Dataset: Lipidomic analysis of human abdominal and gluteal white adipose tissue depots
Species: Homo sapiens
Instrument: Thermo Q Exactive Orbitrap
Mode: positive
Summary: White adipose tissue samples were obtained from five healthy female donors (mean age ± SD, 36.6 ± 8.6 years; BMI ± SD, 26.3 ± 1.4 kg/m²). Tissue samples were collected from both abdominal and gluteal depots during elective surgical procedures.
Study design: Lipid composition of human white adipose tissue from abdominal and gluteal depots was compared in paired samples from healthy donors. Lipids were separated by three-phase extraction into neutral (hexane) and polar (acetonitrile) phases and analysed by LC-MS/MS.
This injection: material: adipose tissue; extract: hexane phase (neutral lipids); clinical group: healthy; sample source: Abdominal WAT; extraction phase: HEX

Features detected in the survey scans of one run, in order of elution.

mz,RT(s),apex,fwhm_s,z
300.2903,241,4.5e5,515,-
368.2205,241,1.0e5,168,-
272.2225,241,6.0e4,48,-
726.6246,241,5.5e4,187,-
252.2175,241,4.2e4,35,-
682.3646,244,3.0e5,158,-
298.3474,244,1.7e5,192,-
385.2108,244,1.4e5,499,-
659.2886,244,9.6e4,144,-
513.0957,244,5.6e4,125,-
300.2539,244,4.8e4,37,-
509.8761,244,4.7e4,24,-
358.3686,246,5.8e5,88,-
554.1773,246,5.3e5,21,1
518.3703,246,2.6e5,13,-
582.2089,246,8.1e4,13,-
450.3222,246,5.2e4,40,-
420.2972,246,4.3e4,19,-
540.4481,249,2.1e5,240,1
523.3251,249,1.6e5,11,-
287.1490,249,5.8e4,13,-
385.1548,249,4.9e4,40,-
288.9225,252,5.4e5,844,-
430.8546,252,5.7e4,176,-
371.1020,254,2.3e5,21,-
352.2466,254,2.1e5,451,-
556.1748,254,1.7e5,19,1
584.4740,254,1.5e5,195,-
711.5063,254,1.4e5,91,-
683.3679,254,1.2e5,153,-
733.5198,254,7.7e4,86,-
672.5261,254,6.2e4,80,-
338.3423,254,5.9e4,21,-
460.2939,254,5.5e4,163,-
268.1994,254,5.4e4,59,-
496.4219,257,2.9e5,171,1
392.2655,257,2.1e5,341,-
689.4934,257,1.8e5,88,2
474.3073,257,1.4e5,171,-
477.0976,257,9.6e4,525,-
466.4117,257,7.9e4,80,-
261.2219,257,6.0e4,192,-
452.3957,260,3.7e5,102,1
628.4994,260,9.0e4,110,-
491.3755,262,2.8e5,102,-
358.8546,262,6.1e4,61,-
385.8734,262,5.2e4,70,-
408.3693,265,4.5e5,61,1
623.4541,265,3.6e5,96,2
645.4671,265,2.7e5,102,2
363.2935,265,2.6e5,107,1
393.2911,265,1.5e5,16,-
359.3721,265,1.4e5,83,-
391.3423,265,1.2e5,40,-
493.1232,265,5.7e4,45,-
459.2669,268,5.8e5,11,-
504.3248,268,3.5e5,11,-
667.4801,268,2.0e5,126,2
282.2797,268,1.1e5,91,-
601.4407,270,3.8e5,94,2
270.2797,270,1.5e5,77,-
400.1822,270,1.2e5,251,-
712.0079,270,9.1e4,99,-
453.3435,270,5.6e4,29,-
347.3161,273,2.5e5,13,-
549.0636,273,8.3e4,56,-
338.3424,273,7.0e4,24,-
778.6565,273,6.2e4,219,-
579.4278,276,4.7e5,102,2
364.3428,276,4.6e5,13,-
385.2355,276,1.1e5,72,-
792.5649,276,1.0e5,83,-
456.1417,276,8.4e4,485,-
385.3793,276,7.4e4,37,-
535.4017,278,4.2e5,102,2
557.4146,278,4.1e5,99,2
592.4201,278,7.0e4,43,-
452.3383,278,6.3e4,75,-
513.3885,281,3.6e5,102,2
303.2899,281,2.6e5,13,-
533.7193,281,2.1e5,78,-
325.2718,281,1.4e5,13,-
320.3164,281,1.4e5,16,-
964.7158,281,6.7e4,48,-
482.8566,281,6.5e4,35,-
280.8908,281,6.4e4,11,-
462.3442,281,6.0e4,19,-
773.4883,281,5.5e4,13,-
792.0631,284,2.0e5,83,-
770.5515,284,1.4e5,78,-
577.7453,284,1.0e5,99,-
396.3683,284,7.4e4,75,-
491.8769,286,1.6e5,86,-
408.3095,286,1.5e5,94,-
749.0401,286,8.8e4,54,-
710.5943,286,7.6e4,203,-
592.7554,286,7.5e4,59,-
602.4280,286,7.1e4,19,-
287.1492,286,6.1e4,21,-
340.3944,289,4.7e5,118,-
